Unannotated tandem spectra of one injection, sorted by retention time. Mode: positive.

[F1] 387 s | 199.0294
> 30 % at m/z 106.992 125.002 158.003.
10–30 % at m/z 97.008 176.013.
≤ 10 % at m/z 78.997 148.018.

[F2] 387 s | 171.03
> 30 % at m/z 97.008 120.024 130.008 148.019.
≤ 10 % at m/z 78.997 102.013.

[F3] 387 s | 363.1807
> 30 % at m/z 299.164 327.159 345.170 363.179.
10–30 % at m/z 119.085 157.102 187.112 205.123 257.153 271.170 281.154 285.149 303.158 317.175.

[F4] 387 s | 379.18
> 30 % at m/z 315.159 343.155 361.166 379.174.
10–30 % at m/z 81.070 95.086 105.070 107.086 109.065 119.086 161.096 273.148 297.148 333.171.

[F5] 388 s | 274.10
> 30 % at m/z 166.995 173.006 182.990 251.089.
10–30 % at m/z 168.975.
≤ 10 % at m/z 154.995 174.985 206.006.

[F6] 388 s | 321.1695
> 30 % at m/z 285.148 303.159 321.169.
10–30 % at m/z 119.086 133.101 135.081 145.101 149.096 159.117 215.143 243.138 257.153 261.148 275.164.

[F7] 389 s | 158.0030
> 30 % at m/z 97.008 106.992 125.002.
10–30 % at m/z 78.997.

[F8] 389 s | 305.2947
> 30 % at m/z 81.070 305.295.
10–30 % at m/z 93.070 107.086 121.101 140.143 157.170 234.222.
≤ 10 % at m/z 79.054 84.081 86.097 149.133 287.164 288.268.

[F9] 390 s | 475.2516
> 30 % at m/z 475.255.
10–30 % at m/z 81.070 93.070 95.049 105.070 107.086 109.065 119.086 123.080 133.101 135.081 157.101 189.091 447.347.

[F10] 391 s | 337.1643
> 30 % at m/z 319.154 337.163.
10–30 % at m/z 107.086 109.065 145.101 159.118 171.117 185.133 245.153 259.134 273.149 291.160 301.143 319.191.

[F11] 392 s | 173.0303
> 30 % at m/z 122.019 150.014.
10–30 % at m/z 99.003 132.004.
≤ 10 % at m/z 173.030.

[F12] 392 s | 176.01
> 30 % at m/z 106.992 125.003.
10–30 % at m/z 97.008 158.003 176.014.
≤ 10 % at m/z 78.997 148.019 166.029.

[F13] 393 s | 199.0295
> 30 % at m/z 106.992 125.003 158.003.
10–30 % at m/z 97.008 176.013.
≤ 10 % at m/z 78.997 148.019.

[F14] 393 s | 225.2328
> 30 % at m/z 154.159 225.233.
10–30 % at m/z 84.081 86.097 138.128 140.144 196.962 208.206 214.973.
≤ 10 % at m/z 121.101 157.170 186.978 207.138 222.961.

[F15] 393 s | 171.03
> 30 % at m/z 97.008 120.024 130.008 148.019.
≤ 10 % at m/z 78.997 102.013.

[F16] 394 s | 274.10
> 30 % at m/z 166.995 182.990 251.089.
10–30 % at m/z 168.975 173.006.
≤ 10 % at m/z 154.995.

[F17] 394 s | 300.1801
> 30 % at m/z 223.133 265.144 283.154.
10–30 % at m/z 155.107 181.086 225.113.
≤ 10 % at m/z 107.086 113.060 113.096 125.096 181.122 205.123 207.102 247.133.

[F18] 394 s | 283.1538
> 30 % at m/z 107.086 113.060 125.096 181.086 181.122 205.123 223.133 225.112 265.144 283.153.
10–30 % at m/z 111.081 129.055 163.112 207.102.

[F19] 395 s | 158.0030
> 30 % at m/z 97.008 106.992 125.002.
10–30 % at m/z 78.997.

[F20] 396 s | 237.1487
> 30 % at m/z 237.149.
10–30 % at m/z 159.117 181.086.
≤ 10 % at m/z 84.081 93.070 109.065 121.065 131.086 135.081 137.060 139.075 163.076 177.128 219.138.

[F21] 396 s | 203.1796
> 30 % at m/z 95.086 147.117 203.180.
10–30 % at m/z 81.070 105.070 107.086 109.101 119.086 121.101 133.101 161.133 175.148.
≤ 10 % at m/z 93.070 123.117.

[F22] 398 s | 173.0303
> 30 % at m/z 122.019 150.014.
10–30 % at m/z 99.003 132.004.
≤ 10 % at m/z 173.030.

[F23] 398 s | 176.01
> 30 % at m/z 106.992 125.003.
10–30 % at m/z 97.008 158.003 176.014.
≤ 10 % at m/z 78.997 130.008 148.019 166.029.

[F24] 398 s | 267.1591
> 30 % at m/z 93.070 109.101 111.044 173.096 189.128 191.107 207.138 209.118 249.149.
10–30 % at m/z 121.101 145.101 161.133 181.122 267.158.

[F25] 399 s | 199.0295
> 30 % at m/z 106.992 125.003 158.003.
10–30 % at m/z 97.008 176.013.
≤ 10 % at m/z 78.997 148.019.

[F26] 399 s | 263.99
> 30 % at m/z 222.961.
10–30 % at m/z 173.006 178.971 240.972 241.105.
≤ 10 % at m/z 154.995 194.966 235.993.

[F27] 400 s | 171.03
> 30 % at m/z 97.008 120.024 130.008 148.019.
10–30 % at m/z 78.997.
≤ 10 % at m/z 102.013.

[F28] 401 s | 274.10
> 30 % at m/z 166.995 182.990 251.089.
10–30 % at m/z 168.975 173.006.
≤ 10 % at m/z 154.995 206.006.

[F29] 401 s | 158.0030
> 30 % at m/z 97.008 106.992 125.002.
10–30 % at m/z 78.997.

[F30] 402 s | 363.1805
> 30 % at m/z 345.170 363.179.
10–30 % at m/z 105.070 107.086 119.086 123.080 159.117 257.153 271.170 285.148 299.164 303.159 317.175 327.159.

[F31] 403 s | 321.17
> 30 % at m/z 303.159 321.169.
10–30 % at m/z 109.065 119.086 133.101 145.101 149.060 159.117 215.146 243.138 257.153 261.149 275.164 285.148.

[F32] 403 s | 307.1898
> 30 % at m/z 109.065 145.101 151.076 187.112 189.128 207.138 289.180 307.190.
10–30 % at m/z 123.081 155.107 159.117 233.117 243.138 289.144.

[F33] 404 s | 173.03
> 30 % at m/z 122.019 150.014.
10–30 % at m/z 99.003 132.004.
≤ 10 % at m/z 173.030.

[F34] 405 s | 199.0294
> 30 % at m/z 106.992 125.003 158.003.
10–30 % at m/z 97.008 176.013.
≤ 10 % at m/z 78.997 148.019.

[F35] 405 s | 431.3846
> 30 % at m/z 395.364 413.374 431.385.
10–30 % at m/z 81.070 95.086 324.326 377.353.
≤ 10 % at m/z 83.086 97.101 109.101 123.117 294.316 306.315 365.354.

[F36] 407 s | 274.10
> 30 % at m/z 166.995 182.990 251.089.
10–30 % at m/z 168.975 173.006.
≤ 10 % at m/z 154.995 206.006.

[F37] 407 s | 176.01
> 30 % at m/z 106.992 125.003.
10–30 % at m/z 97.008 158.003 176.014.
≤ 10 % at m/z 78.997 130.008 148.019 166.029.

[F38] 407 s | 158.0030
> 30 % at m/z 97.008 106.992 125.002.
10–30 % at m/z 78.997.

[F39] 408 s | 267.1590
> 30 % at m/z 81.070 93.070 95.086 107.086 109.101 111.044 119.086 121.101 133.101 151.076 189.128 209.118 249.149 267.159.

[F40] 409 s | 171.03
> 30 % at m/z 97.008 120.024 130.008 148.019.
≤ 10 % at m/z 78.997 102.013.

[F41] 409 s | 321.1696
> 30 % at m/z 257.154 275.164 303.159 321.170.
10–30 % at m/z 109.065 119.086 123.081 145.101 159.117 175.112 215.143 243.138 261.148 285.148.

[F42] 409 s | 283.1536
> 30 % at m/z 107.086 113.060 123.081 181.086 181.122 205.123 223.133 225.112 265.143.
10–30 % at m/z 111.080 125.096 207.102 247.133 283.154.

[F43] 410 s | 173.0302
> 30 % at m/z 122.019 150.014.
10–30 % at m/z 99.003 132.004.
≤ 10 % at m/z 173.030.

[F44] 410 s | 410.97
> 30 % at m/z 188.910 332.952.
10–30 % at m/z 78.941 79.022 113.060 152.933 181.026.
≤ 10 % at m/z 108.961 117.964 127.039 163.016 194.944 202.925 410.967.

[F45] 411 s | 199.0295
> 30 % at m/z 106.992 125.002 158.003.
10–30 % at m/z 97.008 176.013.
≤ 10 % at m/z 78.997 148.019.

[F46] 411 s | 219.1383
> 30 % at m/z 177.091 219.138.
10–30 % at m/z 163.076 164.083.
≤ 10 % at m/z 121.065 135.044 135.081 149.060 149.096 191.107.

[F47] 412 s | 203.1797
> 30 % at m/z 95.086 147.117 203.180.
10–30 % at m/z 81.070 93.070 105.070 107.086 109.101 119.086 121.101 133.101 161.133.
≤ 10 % at m/z 123.117 175.148.

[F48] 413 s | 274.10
> 30 % at m/z 166.995 182.990 251.089.
10–30 % at m/z 168.975 173.006.
≤ 10 % at m/z 154.995.

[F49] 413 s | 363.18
> 30 % at m/z 299.164 345.170 363.179.
10–30 % at m/z 93.070 107.086 121.065 121.101 133.101 145.101 157.102 257.154 285.149 317.175 327.160.

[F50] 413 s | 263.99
> 30 % at m/z 222.961.
10–30 % at m/z 173.006 178.971 240.972 241.105.
≤ 10 % at m/z 154.995 194.966 235.993.

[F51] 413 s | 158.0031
> 30 % at m/z 97.008 106.992 125.002.
10–30 % at m/z 78.997.

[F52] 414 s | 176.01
> 30 % at m/z 106.992 125.003.
10–30 % at m/z 97.008 158.003 176.014.
≤ 10 % at m/z 78.997 130.008 148.019 166.029.

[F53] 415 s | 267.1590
> 30 % at m/z 151.076 193.086 211.097 249.149 267.159.
10–30 % at m/z 189.128.
≤ 10 % at m/z 81.070 107.086 119.086 123.081 165.091 181.086 207.138 231.138.

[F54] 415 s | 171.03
> 30 % at m/z 97.008 120.024 130.008 148.019.
≤ 10 % at m/z 78.997 102.013.

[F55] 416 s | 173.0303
> 30 % at m/z 122.019 150.014.
10–30 % at m/z 99.003 132.004.
≤ 10 % at m/z 173.030.

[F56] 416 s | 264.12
> 30 % at m/z 173.006 222.961.
10–30 % at m/z 178.971 240.972 241.105 264.121.
≤ 10 % at m/z 154.995 194.966 235.993.

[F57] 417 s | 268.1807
> 30 % at m/z 268.181.
10–30 % at m/z 122.097 147.092.
≤ 10 % at m/z 107.073 120.081 130.065 132.068 152.078 194.090 244.948 245.099 250.152 251.154 262.991.

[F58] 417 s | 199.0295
> 30 % at m/z 106.992 125.002 158.003.
10–30 % at m/z 97.008 176.013.
≤ 10 % at m/z 78.997 148.018.

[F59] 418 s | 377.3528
> 30 % at m/z 377.353.
10–30 % at m/z 109.101 140.143 306.279.
≤ 10 % at m/z 81.070 84.081 95.086 107.086 121.101 139.112 157.170 203.180 292.263 360.326.

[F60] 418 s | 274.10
> 30 % at m/z 166.995 182.990 251.089.
10–30 % at m/z 168.975 173.006.
≤ 10 % at m/z 206.007.

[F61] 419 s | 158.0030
> 30 % at m/z 97.008 106.992 125.002.
≤ 10 % at m/z 78.997.

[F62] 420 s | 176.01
> 30 % at m/z 106.992 125.003.
10–30 % at m/z 97.008 158.003 176.014.
≤ 10 % at m/z 78.997 148.019 166.029.

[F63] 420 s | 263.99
> 30 % at m/z 173.006 222.961.
10–30 % at m/z 178.971 240.972 241.105.
≤ 10 % at m/z 154.995 194.966 235.993.

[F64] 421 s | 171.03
> 30 % at m/z 97.008 120.024 130.008 148.019.
≤ 10 % at m/z 78.997 102.013.

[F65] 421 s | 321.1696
> 30 % at m/z 303.159 321.169.
10–30 % at m/z 107.086 109.065 133.102 145.101 157.102 159.117 215.143 243.139 257.154 261.148 275.164 285.148.

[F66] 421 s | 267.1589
> 30 % at m/z 177.091 179.071.
10–30 % at m/z 151.076 193.086 235.133 249.149 267.159.
≤ 10 % at m/z 123.044 149.096 161.060 180.078 189.127 217.122 231.138.

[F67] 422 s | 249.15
> 30 % at m/z 217.123.
10–30 % at m/z 161.060 175.112 189.128 249.148.
≤ 10 % at m/z 119.086 133.065 147.081 147.117 171.117 175.076 184.969 219.138 231.138.

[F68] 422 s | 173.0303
> 30 % at m/z 122.019 150.014.
10–30 % at m/z 99.003 132.004.
≤ 10 % at m/z 173.030.

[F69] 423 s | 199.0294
> 30 % at m/z 106.992 125.002 158.003.
10–30 % at m/z 97.008 176.013.
≤ 10 % at m/z 78.997 148.018.

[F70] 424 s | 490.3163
> 30 % at m/z 110.097 472.307 490.317.
≤ 10 % at m/z 81.070 91.054 93.070 109.065 416.317 462.321.

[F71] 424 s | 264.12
> 30 % at m/z 173.006 222.961.
10–30 % at m/z 178.971 240.972 241.105 264.121.
≤ 10 % at m/z 154.995 194.966 223.095 235.993 246.110.

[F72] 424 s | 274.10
> 30 % at m/z 166.995 182.990 251.089.
10–30 % at m/z 168.975 173.006.
≤ 10 % at m/z 154.995 174.985 206.006.

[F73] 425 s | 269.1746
> 30 % at m/z 97.065 107.086 125.096 167.107 193.123 251.164.
10–30 % at m/z 109.065 121.101 125.060 142.099 149.096 209.154 233.154 269.175.

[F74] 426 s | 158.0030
> 30 % at m/z 97.008 106.992 125.002.
≤ 10 % at m/z 78.997.

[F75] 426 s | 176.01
> 30 % at m/z 106.992 125.003.
10–30 % at m/z 97.008 158.003 176.014.
≤ 10 % at m/z 78.997 130.008 148.019 166.029.

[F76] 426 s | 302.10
> 30 % at m/z 182.990 194.990 279.084.
≤ 10 % at m/z 166.995 176.980 184.969 261.074 285.134 302.102.

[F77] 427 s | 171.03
> 30 % at m/z 97.008 120.024 130.008 148.019.
≤ 10 % at m/z 78.997 102.013.

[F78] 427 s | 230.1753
> 30 % at m/z 170.154 198.149.
10–30 % at m/z 88.112.
≤ 10 % at m/z 85.065 111.044 129.055 230.172.

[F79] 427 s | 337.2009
> 30 % at m/z 97.029 151.076 235.133 337.201.
10–30 % at m/z 189.128 207.138 305.174.
≤ 10 % at m/z 129.055 161.096 175.112 191.143 217.123 319.154 319.190.

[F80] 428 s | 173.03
> 30 % at m/z 122.019 150.014.
10–30 % at m/z 99.003 132.004.
≤ 10 % at m/z 173.030.

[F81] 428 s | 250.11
> 30 % at m/z 182.050 250.112.
10–30 % at m/z 194.050.
≤ 10 % at m/z 134.046 226.923.

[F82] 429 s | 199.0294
> 30 % at m/z 106.992 125.002 158.003.
10–30 % at m/z 97.008 176.013.
≤ 10 % at m/z 78.997 148.019.

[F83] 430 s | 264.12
> 30 % at m/z 173.006 222.961 241.105.
10–30 % at m/z 178.971 240.972 264.121.
≤ 10 % at m/z 154.995 223.094 235.993.

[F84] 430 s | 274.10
> 30 % at m/z 166.995 173.006 182.990 251.089.
10–30 % at m/z 168.975.
≤ 10 % at m/z 154.995 174.985 180.175 206.006.

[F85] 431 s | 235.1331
> 30 % at m/z 151.076 177.091 235.133.
10–30 % at m/z 188.973.
≤ 10 % at m/z 83.049 119.086 123.081 133.101 147.117 175.112 189.128 193.122 206.984 217.123.

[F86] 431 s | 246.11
> 30 % at m/z 170.154 173.006 241.105.
10–30 % at m/z 154.995.
≤ 10 % at m/z 157.011 158.990 174.985 196.022 223.094 246.110.

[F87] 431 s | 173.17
> 30 % at m/z 122.019 150.014.
10–30 % at m/z 99.003 132.004.
≤ 10 % at m/z 97.008.

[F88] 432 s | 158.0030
> 30 % at m/z 97.008 106.992 125.002.
10–30 % at m/z 78.997.

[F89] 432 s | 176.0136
> 30 % at m/z 106.992 125.003.
10–30 % at m/z 97.008 158.003 176.014.
≤ 10 % at m/z 78.997 148.019 166.029.

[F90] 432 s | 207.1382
> 30 % at m/z 85.029 119.086 121.101 123.117 147.117 151.076 165.128 189.128 207.138.
10–30 % at m/z 105.070 107.086 109.065 109.101 147.081.

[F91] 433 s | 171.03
> 30 % at m/z 97.008 120.024 130.008 148.019.
≤ 10 % at m/z 78.997 102.013.

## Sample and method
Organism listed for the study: Pseudonitzschia
Mass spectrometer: Q-Exactive
Material: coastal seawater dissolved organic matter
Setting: coastal seawater site
Extract: unfiltered
Title: Pseudonitzschia Metabolomes
Accession: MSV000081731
